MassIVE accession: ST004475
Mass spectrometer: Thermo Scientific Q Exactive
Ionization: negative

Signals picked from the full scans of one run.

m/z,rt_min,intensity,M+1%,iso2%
295.264,1.93,2.2e5,-,-
313.239,1.93,2.1e5,-,-
227.202,1.93,2.1e5,-,-
413.195,1.93,2.1e5,-,-
243.197,1.93,2.0e5,-,-
129.020,1.93,2.0e5,-,-
397.164,1.93,1.9e5,-,-
381.169,1.93,1.9e5,-,-
328.169,1.93,1.9e5,-,-
411.179,1.93,1.8e5,-,-
415.174,1.93,1.8e5,-,-
269.140,1.93,1.8e5,-,-
439.211,1.93,1.7e5,-,-
311.223,1.93,1.7e5,-,-
225.008,1.93,1.6e5,-,-
297.111,1.93,1.6e5,-,-
269.249,1.93,1.6e5,-,-
455.206,1.93,1.5e5,-,-
429.190,1.93,1.5e5,-,-
279.233,1.93,1.4e5,-,-
323.127,1.93,1.4e5,-,-
457.221,1.93,1.4e5,-,-
402.359,1.93,1.4e5,-,-
868.607,1.93,1.4e5,64,-
241.218,1.93,1.3e5,-,-
137.072,1.93,1.3e5,-,-
473.216,1.93,1.3e5,-,-
469.221,1.93,1.3e5,-,-
343.134,1.93,1.3e5,-,-
337.143,1.93,1.2e5,-,-
373.187,1.93,1.2e5,-,-
299.150,1.93,1.2e5,-,-
357.133,1.93,1.2e5,-,-
371.148,1.93,1.2e5,-,-
345.192,1.93,1.2e5,-,-
361.224,1.93,1.1e5,-,-
427.174,1.93,1.1e5,-,-
253.218,1.93,1.0e5,-,-
275.150,1.93,1.0e5,-,-
513.247,1.93,1.0e5,-,-
343.176,1.93,9.5e4,-,-
844.563,1.93,9.4e4,-,-
485.216,1.93,9.3e4,-,-
339.200,1.93,9.3e4,-,-
357.192,1.93,9.0e4,-,-
864.576,1.93,8.6e4,-,-
387.203,1.93,8.0e4,-,-
361.187,1.93,7.9e4,-,-
303.182,1.93,7.8e4,-,-
379.198,1.93,7.8e4,-,-
213.186,1.93,7.7e4,-,-
449.239,1.93,7.7e4,-,-
191.020,1.93,7.3e4,-,-
321.156,1.93,7.2e4,-,-
419.229,1.93,6.3e4,-,-
95.050,1.93,6.2e4,-,-
840.533,1.93,6.1e4,-,-
377.218,1.93,5.9e4,-,-
153.092,1.93,5.5e4,-,-
356.104,1.94,3.2e5,-,-
273.135,1.94,3.2e5,-,-
602.346,1.94,3.0e5,-,-
885.549,1.94,3.0e5,-,-
95.025,1.94,2.9e5,-,-
333.092,1.94,2.8e5,-,-
317.161,1.94,2.7e5,-,-
558.333,1.94,2.6e5,23,-
253.145,1.94,2.5e5,-,-
331.177,1.94,2.3e5,-,-
319.176,1.94,2.3e5,-,-
192.049,1.94,2.1e5,-,-
163.077,1.94,2.1e5,-,-
171.066,1.94,1.9e5,-,-
480.310,1.94,1.9e5,-,-
333.192,1.94,1.8e5,-,-
578.302,1.94,1.6e5,-,-
333.156,1.94,1.6e5,-,-
173.118,1.94,1.6e5,-,-
578.346,1.94,1.6e5,-,-
810.529,1.94,1.4e5,-,-
241.145,1.94,1.4e5,-,-
347.171,1.94,1.4e5,-,-
375.203,1.94,1.3e5,-,-
145.087,1.94,1.3e5,-,-
391.198,1.94,1.3e5,-,-
301.166,1.94,1.3e5,-,-
199.134,1.94,1.3e5,-,-
315.145,1.94,1.2e5,-,-
389.219,1.94,1.2e5,-,-
792.532,1.94,1.2e5,44,-
133.992,1.94,1.2e5,-,-
313.100,1.94,1.2e5,-,-
365.182,1.94,1.1e5,-,-
405.213,1.94,1.1e5,-,-
393.045,1.94,1.1e5,-,-
129.092,1.94,1.1e5,-,-
227.166,1.94,1.1e5,-,-
229.145,1.94,1.1e5,-,-
257.140,1.94,1.1e5,-,-
351.166,1.94,1.1e5,-,-
271.119,1.94,1.0e5,-,-
227.129,1.94,1.0e5,-,-
287.150,1.94,9.4e4,-,-
409.236,1.94,9.2e4,-,-
159.103,1.94,9.2e4,-,-
285.171,1.94,8.7e4,-,-
285.135,1.94,8.6e4,-,-
245.139,1.94,8.6e4,-,-
257.103,1.94,8.4e4,-,-
303.145,1.94,8.3e4,-,-
766.539,1.94,7.9e4,-,-
410.201,1.94,7.4e4,-,-
217.108,1.94,7.3e4,-,-
172.041,1.94,6.8e4,-,-
239.129,1.94,6.5e4,-,-
213.113,1.94,6.5e4,-,-
177.092,1.94,5.9e4,-,-
173.004,1.94,5.9e4,-,-
165.038,1.94,5.7e4,-,-
126.936,1.94,5.6e4,-,-
155.108,1.94,4.9e4,-,-
139.077,1.94,4.7e4,-,-
225.113,1.94,4.6e4,-,-
105.017,1.95,3.0e5,-,-
305.161,1.95,2.5e5,-,-
264.009,1.95,2.1e5,-,-
277.129,1.95,1.8e5,-,-
201.113,1.95,1.7e5,-,-
243.124,1.95,1.7e5,-,-
187.061,1.95,1.5e5,-,-
229.108,1.95,1.5e5,-,-
145.051,1.95,1.5e5,-,-
104.021,1.95,1.4e5,-,-
247.990,1.95,1.2e5,-,-
275.114,1.95,1.2e5,-,-
307.140,1.95,1.1e5,-,-
335.171,1.95,1.1e5,-,-
203.093,1.95,9.7e4,-,-
172.098,1.95,9.3e4,-,-
159.030,1.95,8.4e4,-,-
201.077,1.95,8.4e4,-,-
167.071,1.95,8.3e4,-,-
173.046,1.95,8.2e4,-,-
231.087,1.95,8.1e4,-,-
349.187,1.95,7.1e4,-,-
291.145,1.95,6.4e4,-,-
245.103,1.95,6.3e4,-,-
261.134,1.95,6.0e4,-,-
165.056,1.95,5.1e4,-,-
816.575,1.96,1.8e5,51,-
124.992,1.96,1.7e5,-,-
166.835,1.96,1.6e5,-,-
173.829,1.96,6.0e4,-,-
866.591,1.96,5.7e4,-,-
530.279,1.96,5.4e4,-,-
171.832,1.97,1.5e5,-,-
152.002,1.97,4.5e4,-,-
509.123,1.97,4.3e4,-,-
161.936,1.97,4.1e4,-,-
108.022,1.97,3.9e4,-,-
142.925,1.97,3.8e4,-,-
219.855,1.97,3.2e4,-,-
201.802,1.98,2.8e5,-,-
166.835,1.98,2.1e5,-,-
193.816,1.98,1.3e5,-,-
122.037,1.98,9.6e4,-,-
163.840,1.98,8.7e4,-,-
168.832,1.98,8.0e4,-,-
165.837,1.98,7.6e4,-,-
166.027,1.98,5.1e4,-,-
132.900,1.99,1.4e5,-,-
192.067,1.99,1.1e5,-,-
178.859,1.99,5.2e4,-,-
218.031,1.99,3.2e4,-,-
134.945,1.99,3.1e4,-,-
238.913,1.99,2.9e4,-,-
177.860,2.00,5.0e4,-,-
276.978,2.00,3.4e4,-,-
204.942,2.00,3.3e4,-,-
182.862,2.00,3.2e4,-,-
201.025,2.02,3.3e5,-,-
180.860,2.02,8.1e4,-,-
148.028,2.02,3.7e4,-,-
179.860,2.02,3.0e4,-,-
155.866,2.03,1.5e5,-,-
197.958,2.03,1.1e5,-,-
218.006,2.03,5.0e4,-,-
131.014,2.03,4.2e4,-,-
153.869,2.04,2.4e5,-,-
174.861,2.04,4.7e4,-,-
154.869,2.04,3.0e4,-,-
223.020,2.05,8.3e4,-,-
234.976,2.05,6.0e4,-,-
152.884,2.05,5.4e4,-,-
194.906,2.05,4.2e4,-,-
131.890,2.05,3.2e4,-,-
332.916,2.05,2.8e4,-,-
127.001,2.06,7.7e4,-,-
254.939,2.06,6.6e4,-,-
227.023,2.06,3.9e4,-,-
